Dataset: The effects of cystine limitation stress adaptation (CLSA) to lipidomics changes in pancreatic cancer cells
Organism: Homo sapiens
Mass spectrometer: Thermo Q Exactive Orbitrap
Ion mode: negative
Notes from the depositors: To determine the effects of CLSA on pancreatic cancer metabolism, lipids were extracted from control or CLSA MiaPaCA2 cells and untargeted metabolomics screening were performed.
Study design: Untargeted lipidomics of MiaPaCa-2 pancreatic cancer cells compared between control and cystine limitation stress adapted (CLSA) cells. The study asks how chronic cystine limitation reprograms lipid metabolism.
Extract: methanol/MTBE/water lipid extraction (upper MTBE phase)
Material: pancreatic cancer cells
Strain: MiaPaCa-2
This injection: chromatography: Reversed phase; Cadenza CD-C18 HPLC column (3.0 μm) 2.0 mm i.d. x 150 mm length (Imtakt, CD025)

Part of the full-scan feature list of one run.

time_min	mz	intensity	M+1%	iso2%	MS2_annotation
1.42	158.9764	7.6e5	-	-
1.45	174.9569	1.1e6	-	-
1.84	248.9607	3.7e7	-	-
1.84	316.9484	2.8e7	-	-
1.84	180.9739	1.6e7	4	-
1.84	384.9359	1.6e7	-	-
1.84	306.9195	1.2e7	-	-
1.84	452.9235	1.2e7	-	-
1.84	238.9321	9.8e6	-	-
1.84	374.9071	8.1e6	-	-
1.84	442.8947	6.7e6	-	-
1.84	520.9105	6.0e6	-	-
1.84	510.8819	4.6e6	-	-
1.84	308.9165	4.5e6	-	-
1.84	296.8906	3.2e6	-	-
1.84	240.9292	3.2e6	-	-
1.84	364.8784	2.9e6	-	-
1.84	170.9451	2.3e6	-	-
1.84	432.8659	2.3e6	-	-
1.84	500.8529	2.1e6	-	-
1.84	376.9039	2.1e6	-	-
1.84	298.8878	2.1e6	-	-
1.84	568.8415	1.9e6	-	-
1.84	434.8629	1.6e6	-	-
1.84	228.9031	1.4e6	-	-
1.84	358.0834	1.4e6	-	-
1.84	333.9385	1.4e6	-	-
1.84	636.8309	1.3e6	-	-
1.84	366.8753	1.3e6	-	-
1.84	230.9003	1.1e6	-	-
1.84	265.9508	9.5e5	-	-
1.84	502.8500	8.5e5	-	-
1.84	354.8494	6.9e5	-	-
1.84	197.9640	6.5e5	-	-
1.84	286.8618	6.1e5	-	-
1.90	342.0883	2.4e6	-	-	C12H16N5O5S-
1.90	264.9346	8.1e5	-	-
1.90	332.9224	7.8e5	-	-
1.95	429.0811	1.1e6	-	-
1.95	144.0465	7.9e5	-	-
1.95	226.9666	7.2e5	-	-
1.95	164.0727	6.1e5	-	-	Phenylalanine, C9H11NO2 [M-H]-
2.01	158.9794	2.8e6	11	13
2.01	241.1450	2.1e6	19	-	C13H21O4-
2.01	187.0984	1.5e6	13	-
2.01	189.1140	1.5e6	-	-
2.01	211.0983	1.3e6	-	-
2.01	185.0827	1.1e6	-	-
2.01	175.0983	7.0e5	-	-
2.01	221.0825	6.9e5	-	-	C12H13O4-
2.01	249.0230	6.9e5	-	-
2.06	145.0880	5.9e6	6	-
2.06	159.1035	2.9e6	-	-
2.06	269.1396	1.1e6	-	-	C14H21O5-
2.06	171.1036	1.0e6	-	-
2.06	207.8374	9.0e5	-	-
2.06	251.0963	9.0e5	-	-
2.06	259.1664	6.9e5	-	-
2.12	173.1191	3.0e6	11	-
2.12	295.1554	1.6e6	19	-	C16H23O5-
2.12	388.2348	1.6e6	-	-
2.12	447.1668	1.0e6	-	-
2.12	410.2222	7.5e5	-	-
2.17	420.2512	4.7e6	28	-
2.17	253.1449	2.2e6	19	-	C14H21O4-
2.17	187.1347	1.5e6	-	-	C10H19O3-
2.17	287.1867	8.2e5	-	-
2.17	228.1609	7.8e5	-	-	C12H22NO3-
2.23	309.1712	1.3e6	19	20	C17H25O5-
2.23	402.0071	7.3e5	-	-
2.27	293.1762	1.6e6	19	-	C17H25O4-
2.27	239.1294	1.4e6	18	-	C13H19O4-
2.32	421.1560	1.1e6	-	-
2.32	242.0827	8.5e5	-	-
2.32	527.2711	6.6e5	-	-	C23H43O13-
2.38	431.1847	4.5e6	24	-
2.38	448.1748	1.1e6	-	-
2.38	390.2404	7.3e5	-	-
2.43	194.0829	1.3e6	-	-
2.43	253.1812	1.0e6	14	-
2.48	273.1709	9.8e5	15	-
2.52	388.1561	1.2e6	27	-	C24H22NO4-
2.55	394.2970	1.5e7	25	4
2.55	154.9752	8.0e5	-	-
2.60	174.9569	1.4e6	-	-
2.63	265.1480	2.3e6	12	5
2.70	215.1657	6.1e5	16	-
2.75	358.9769	2.3e6	15	96
2.75	312.9712	1.2e6	14	88
2.75	362.9709	7.0e5	17	11
2.83	158.9764	1.1e6	-	-
2.83	271.2280	7.8e5	16	-
2.87	269.2123	7.1e5	20	-
3.10	248.9736	1.4e6	-	-
3.23	250.1452	7.5e5	15	-
3.31	524.2786	3.2e6	28	6	LPE 22:6, C27H44NO7P [M-H]-
3.31	158.9764	8.6e5	-	-
3.39	422.3283	5.6e6	29	4
3.39	538.3152	6.1e5	31	-
3.42	588.3322	6.1e5	27	-
3.51	500.2788	6.3e6	30	5
3.51	293.1795	1.7e6	19	5
3.66	526.2943	1.9e6	31	7	LPE 22:5, C27H46NO7P [M-H]-
3.66	407.3287	6.1e5	30	-
3.82	264.1606	3.9e6	15	-
3.90	158.9764	2.3e6	-	-
3.90	144.9244	1.1e6	-	-
4.36	540.3309	9.9e5	29	4	C25H51NO9P-
4.40	158.9764	1.5e6	-	-
4.40	144.9244	7.1e5	-	-
4.45	681.3008	6.9e6	37	-
4.56	528.3098	8.6e5	28	-	LPE 22:4, C27H48NO7P [M-H]-
4.56	447.2760	6.6e5	32	-
4.56	683.3071	6.2e5	22	-
4.75	540.3308	6.5e6	25	6
4.78	478.3308	7.5e5	26	-
4.83	373.2603	1.1e6	22	-
4.90	566.3481	2.8e6	33	7	LPC 18:1, C26H52NO7P [M+HCOO]-
4.90	423.2760	2.0e6	29	-
4.90	409.3443	1.0e6	26	4
5.03	452.2790	1.5e6	25	-	LPE 16:0, C21H44NO7P [M-H]-
5.18	478.2946	2.0e6	31	6	LPE 18:1, C23H46NO7P [M-H]-
5.23	449.2916	8.0e5	27	-
5.23	321.2110	6.9e5	17	-
5.31	399.2760	1.1e6	26	-
5.36	158.9764	1.9e6	6	-
5.40	524.3361	9.4e5	30	6
5.42	271.2280	6.9e5	19	-	C16H31O3-
5.49	144.9244	6.8e5	-	-
5.82	526.3518	2.3e6	31	7	C25H53NO8P-
5.89	436.2842	2.0e6	23	-	C21H43NO6P-
6.10	327.2335	2.7e6	25	4
6.17	438.2998	3.4e6	26	4
6.17	271.2280	7.6e5	18	-
6.47	174.9569	1.3e6	-	-
6.57	158.9764	2.6e6	-	-
6.57	372.1252	7.0e5	21	-
6.60	231.9320	1.6e6	-	-
6.60	144.9244	1.5e6	-	-
6.60	235.9265	1.0e6	-	-
6.86	303.2333	1.8e6	22	-
7.28	329.2491	7.0e5	24	-
7.40	365.2470	7.1e5	22	29
7.44	375.2758	3.4e6	23	4
7.47	144.9244	8.6e5	-	-
7.72	401.2915	7.9e6	22	4
7.72	391.2628	1.1e6	-	-
7.72	418.2818	8.6e5	19	-
7.82	568.3637	1.5e6	32	7
7.82	174.9569	1.1e6	-	-
8.03	158.9764	4.4e6	5	2
8.03	375.2759	8.9e5	29	-
8.34	480.3102	2.7e6	26	5
8.51	144.9244	8.0e5	-	-
8.59	235.9266	9.4e5	-	-
9.06	552.3672	7.6e5	32	8
9.26	144.9244	7.2e5	-	-
9.47	929.3640	9.2e5	63	18
9.69	231.9321	5.4e6	-	-
9.69	235.9265	1.9e6	-	-
9.69	249.9784	7.1e5	-	-
9.86	464.3154	1.6e6	29	5	C23H47NO6P-
10.27	466.3310	1.5e6	24	-	C23H49NO6P-
10.63	255.2332	5.5e6	19	-
10.63	301.2388	2.8e6	17	-	C17H33O4-
10.63	173.0463	2.8e6	11	-	C7H9O5-
10.63	273.0981	1.5e6	13	-	C12H17O7-
10.63	317.1247	1.4e6	20	-
10.63	355.1588	1.1e6	19	-
10.63	231.0878	1.0e6	13	-
10.63	174.9569	9.7e5	-	-
10.63	248.9608	9.2e5	-	-
10.63	511.4737	9.1e5	-	-
10.63	419.1931	8.7e5	-	-
10.63	245.1033	8.3e5	23	-	C11H17O6-
10.63	231.9321	8.0e5	-	-
10.63	287.1140	6.5e5	-	-
10.63	463.2193	6.3e5	14	-
10.63	391.1619	6.3e5	-	-
10.63	161.0465	6.2e5	-	-
10.63	375.1668	6.0e5	14	-
10.68	158.9764	2.8e6	-	-
10.68	981.1837	9.0e5	-	-
10.68	435.1880	7.5e5	-	-
10.68	361.1510	7.5e5	-	-
10.74	281.2488	2.1e6	19	-
10.74	327.2546	9.1e5	21	-
10.97	235.9265	1.1e6	-	-
10.97	231.9321	1.1e6	-	-
10.97	249.9784	6.7e5	-	-
11.31	158.9764	2.0e6	-	-
11.45	403.3073	2.8e6	25	4
11.80	173.0463	2.4e6	10	-
11.84	403.3072	2.1e7	25	3
11.84	420.2974	4.3e6	20	-
11.84	393.2784	4.0e6	23	33
11.84	145.0516	3.3e6	7	-
11.84	231.0878	9.9e5	-	-
11.84	215.0930	9.8e5	16	-
11.84	245.1033	9.5e5	8	-	C11H17O6-
11.84	259.1188	9.1e5	17	-
11.84	723.5994	7.7e5	55	-
11.84	419.1930	6.8e5	-	-
11.84	143.0723	6.4e5	-	-
12.47	465.3051	3.6e6	31	4	C27H45O4S-
13.04	492.3465	6.0e6	27	5	C25H51NO6P-
13.18	409.3120	6.3e5	33	-
13.45	309.2803	7.8e5	-	-
13.49	273.0981	1.1e6	13	-	C12H17O7-
13.54	231.9321	1.5e7	-	-
13.54	283.2645	1.0e7	21	-
13.54	329.2702	5.2e6	24	-
13.54	299.9194	4.2e6	-	-
13.54	235.9265	3.2e6	-	-
13.54	567.5375	2.8e6	-	-
13.54	190.9293	2.2e6	-	-
13.54	249.9784	2.2e6	-	-
13.54	204.9737	1.1e6	-	-
13.54	245.1034	6.2e5	-	-	C11H17O6-
14.05	780.5089	7.8e5	42	-
14.15	231.9321	1.4e6	-	-
14.34	562.3896	7.4e5	36	-
14.48	593.4074	1.5e6	39	-
14.82	417.3017	2.0e6	27	-
14.95	836.5731	7.3e5	56	-
15.13	839.4996	6.4e5	51	-
15.18	820.5758	2.3e6	47	14
15.18	836.5732	6.8e5	54	-
15.43	822.5337	7.0e5	40	11
15.46	520.3776	6.9e5	-	-	C27H55NO6P-
15.46	922.5663	6.6e5	-	-
15.52	732.5222	8.4e5	-	-
15.57	158.9764	2.3e6	5	-
15.57	173.0463	1.9e6	7	-	C7H9O5-
15.57	204.9738	6.7e5	-	-
15.63	772.5190	7.7e5	48	-
15.77	798.5343	1.2e6	45	12
15.77	855.5096	7.5e5	54	13
15.77	805.4925	7.0e5	38	-	PI 32:2, C41H75O13P [M-H]-
15.95	898.5664	3.0e6	64	17	C50H80NO8P [M+HCOO]-
16.07	822.5339	1.3e6	59	-
16.07	924.5815	1.0e6	55	24
16.11	848.5517	3.5e6	53	15
16.21	794.5606	1.9e6	-	-
16.26	231.9321	7.0e5	-	-
16.26	235.9265	6.5e5	-	-
16.32	810.5116	1.9e6	55	-	PE 42:10, C47H74NO8P [M-H]-
16.32	881.5247	9.5e5	49	-	C47H79O13P [M-H]-
16.44	874.5668	3.8e6	57	18
16.44	907.5401	6.4e5	44	-
16.44	734.4796	6.3e5	-	-	PE 36:6, C41H70NO8P [M-H]-
16.55	760.4975	4.1e6	49	12	PE 38:7, C43H72NO8P [M-H]-
16.59	719.5384	1.9e7	44	11
16.59	722.5017	1.5e7	42	11
16.59	798.5341	4.4e6	42	14
16.59	900.5818	2.9e6	57	21	C50H82NO8P [M+HCOO]-
16.62	869.5246	7.1e5	65	-	C46H79O13P [M-H]-
16.67	748.5193	2.3e7	44	12
16.67	824.5493	8.8e6	53	18
16.70	878.5910	1.1e6	41	-
16.73	774.5345	2.6e7	46	11
16.77	745.5537	2.4e7	42	11	SM 34:2;O2, C39H77N2O6P [M+HCOO]-
16.77	813.5419	7.8e5	45	-
16.85	786.5123	2.0e6	45	12
16.85	564.4051	9.3e5	28	-	LPE 24:0, C29H60NO7P [M-H]-
16.85	904.6060	8.8e5	55	-
16.89	842.5235	6.9e5	57	-
16.92	850.5672	5.7e6	55	15
16.97	876.5824	2.3e6	53	-
16.97	907.5398	1.9e6	44	15	PI 40:7, C49H81O13P [M-H]-
16.97	862.5671	9.4e5	41	-
16.97	812.5265	7.7e5	-	-	PE 42:9, C47H76NO8P [M-H]-
17.00	710.4805	1.4e6	34	-
17.00	836.5522	6.9e5	53	-
17.04	800.5498	2.4e7	50	16
17.04	736.4958	1.3e7	47	14	PE 36:5, C41H72NO8P [M-H]-
17.04	881.5250	1.2e6	51	-
17.04	868.5384	8.2e5	40	-
17.08	832.5179	2.3e6	45	14
17.08	660.4634	1.1e6	44	-
17.08	716.5360	1.0e6	53	-
17.11	686.4810	5.6e6	39	11
17.11	806.5026	1.9e6	-	-
17.11	746.5572	1.3e6	-	-
17.17	678.3126	1.4e6	-	-
17.17	778.5082	8.1e5	-	-
17.26	824.5494	8.9e6	52	-
17.30	876.5824	1.8e6	-	-
17.35	826.5648	9.2e6	52	16
17.35	762.5116	3.5e6	53	-
17.41	788.5266	1.0e6	-	-	PE 40:7, C45H76NO8P [M-H]-
17.41	425.3644	9.7e5	-	-	C26H49O4-
17.41	951.5301	9.1e5	79	-
17.44	883.5403	1.1e8	52	18	C47H81O13P [M-H]-
17.44	712.4961	6.8e6	39	10
17.44	685.2618	4.3e6	-	-
17.44	158.9764	2.0e6	-	-
17.44	231.9320	1.8e6	-	-
17.48	857.5251	3.9e7	52	15
17.48	833.5229	2.7e7	47	14	PI 34:2, C43H79O13P [M-H]-
17.48	909.5556	5.2e6	55	17	PI 40:6, C49H83O13P [M-H]-
17.48	812.5503	2.4e6	55	-
17.48	1151.7096	2.0e6	57	-
17.53	736.5183	7.0e6	47	-	C38H75NO10P-
17.53	838.5688	2.5e6	49	13
17.56	762.5384	8.5e6	48	11
17.56	807.5078	6.5e6	58	23	PI 32:1, C41H77O13P [M-H]-
17.59	733.5539	1.4e7	42	10
17.59	788.5511	8.2e6	42	13
17.63	736.4937	3.6e6	43	-	PE 36:5, C41H72NO8P [M-H]-
17.63	758.5035	2.7e6	45	-	C40H73NO10P-
17.63	782.5026	1.7e6	45	-	C42H74NO10P [M-H]-
17.63	784.5555	6.3e5	-	-
17.68	732.4857	4.0e6	45	13
17.68	754.5086	1.5e6	50	-
17.68	708.5227	1.1e6	-	-
17.72	745.5068	1.9e6	46	16
17.72	902.5971	1.2e6	49	15
17.72	769.5077	1.1e6	43	-	C42H75O10P [M-H]-
17.72	780.5237	9.2e5	40	-
17.77	876.5823	2.0e7	55	17	C48H82NO8P [M+HCOO]-
17.80	859.5407	7.2e6	52	14
17.80	719.4922	1.2e6	64	-
17.87	850.5672	4.3e7	50	19
17.87	814.5658	5.2e6	48	12
17.87	790.5575	7.7e5	-	-
17.87	918.5536	7.5e5	73	-
17.87	365.3431	6.9e5	-	-
17.91	750.5132	2.7e6	55	-	C42H74NO8P [M-H]-
17.91	738.5113	2.4e6	53	-	PE 36:4, C41H74NO8P [M-H]-
17.91	808.5546	8.1e5	-	-
17.91	317.1245	6.6e5	-	-
17.97	758.5030	2.6e6	43	12	C40H73NO10P-
17.97	774.5350	2.6e6	45	-
17.97	784.5190	2.1e6	39	11	C42H75NO10P-
17.97	700.4965	2.1e6	41	-	PE 33:2, C38H72NO8P [M-H]-
17.97	159.0672	1.0e6	-	-
18.02	771.5234	6.3e5	53	-
18.08	554.4808	5.1e6	-	-	C33H64NO5-
18.08	145.0516	1.8e6	-	-
18.14	836.5878	1.8e6	45	-
18.14	231.9321	1.5e6	-	-
18.14	856.5170	7.8e5	-	-
18.19	788.5283	2.7e7	50	14	PE 40:7, C45H76NO8P [M-H]-
18.19	747.5695	3.2e6	32	-
18.23	580.4961	6.1e6	38	-
18.23	885.5559	6.0e6	50	17
18.23	810.5701	4.8e6	46	13
18.23	897.5559	2.3e6	54	15
18.23	840.5845	8.1e5	-	-
18.23	920.5680	6.6e5	-	-
18.26	762.5132	2.2e7	47	15	PE 38:6, C43H74NO8P [M-H]-
18.26	1109.7017	1.0e6	60	-
18.26	736.4959	8.3e5	-	-	PE 36:5, C41H72NO8P [M-H]-
18.29	852.5827	4.8e7	53	15
18.29	878.5979	1.1e7	56	18	C48H84NO8P [M+HCOO]-
18.29	746.5156	1.1e6	-	-
18.32	869.5621	1.1e6	-	-
18.34	826.5648	7.8e7	53	16
18.34	671.4676	1.6e6	40	-	PA 34:2, C37H69O8P [M-H]-
18.34	870.5586	9.9e5	-	-
18.36	802.5652	7.3e7	49	14	C42H80NO8P [M+HCOO]-
18.36	847.5412	1.5e6	43	-
18.41	871.5403	1.9e6	51	-
18.44	750.5349	7.8e7	41	12
18.46	776.5500	1.8e8	44	11
18.46	720.5013	1.1e7	43	-
18.46	1068.6765	4.1e6	62	26
18.46	645.4524	1.4e6	-	-	PA 32:1, C35H67O8P [M-H]-
18.46	844.5418	1.1e6	-	-
18.50	788.5283	3.2e6	-	-
18.50	734.5146	1.7e6	-	-
18.50	834.5691	1.6e6	62	-
18.50	738.5119	1.5e6	-	-
18.50	173.0461	1.0e6	-	-
18.52	749.5395	1.8e6	-	-
18.52	733.5054	1.5e6	-	-
18.56	687.5428	4.0e6	36	-
18.59	747.5692	1.9e8	45	12
18.59	815.5584	1.2e6	-	-
18.61	906.6217	2.8e7	52	17
18.61	911.5701	2.1e6	68	16	PI 40:5, C49H85O13P [M-H]-
18.63	860.6137	1.3e6	-	-
18.63	794.5396	7.0e5	-	-
18.67	828.5805	7.5e7	52	14
18.67	671.4677	1.1e6	-	-
18.67	708.5011	1.1e6	-	-	C40H72NO7P [M-H]-
18.71	722.5167	5.7e6	46	-	C41H74NO7P [M-H]-
18.71	773.5868	3.9e6	45	-
18.71	862.6029	3.3e6	61	-
18.71	885.5559	3.3e6	60	-	PI 38:4, C47H83O13P [M-H]-
18.74	802.5653	1.5e8	48	14
18.74	764.5291	6.5e7	48	15	C43H76NO8P [M-H]-
18.74	790.5435	1.3e7	48	12	C45H78NO8P [M-H]-
18.74	909.5554	2.7e6	61	-	PI 40:6, C49H83O13P [M-H]-
18.74	159.0671	1.1e6	-	-
18.74	870.5537	7.4e5	-	-
18.80	738.5116	6.1e7	46	11	PE 36:4, C41H74NO8P [M-H]-
18.80	706.3435	1.9e6	-	-
18.80	859.5402	1.2e6	50	-	C45H81O13P [M-H]-
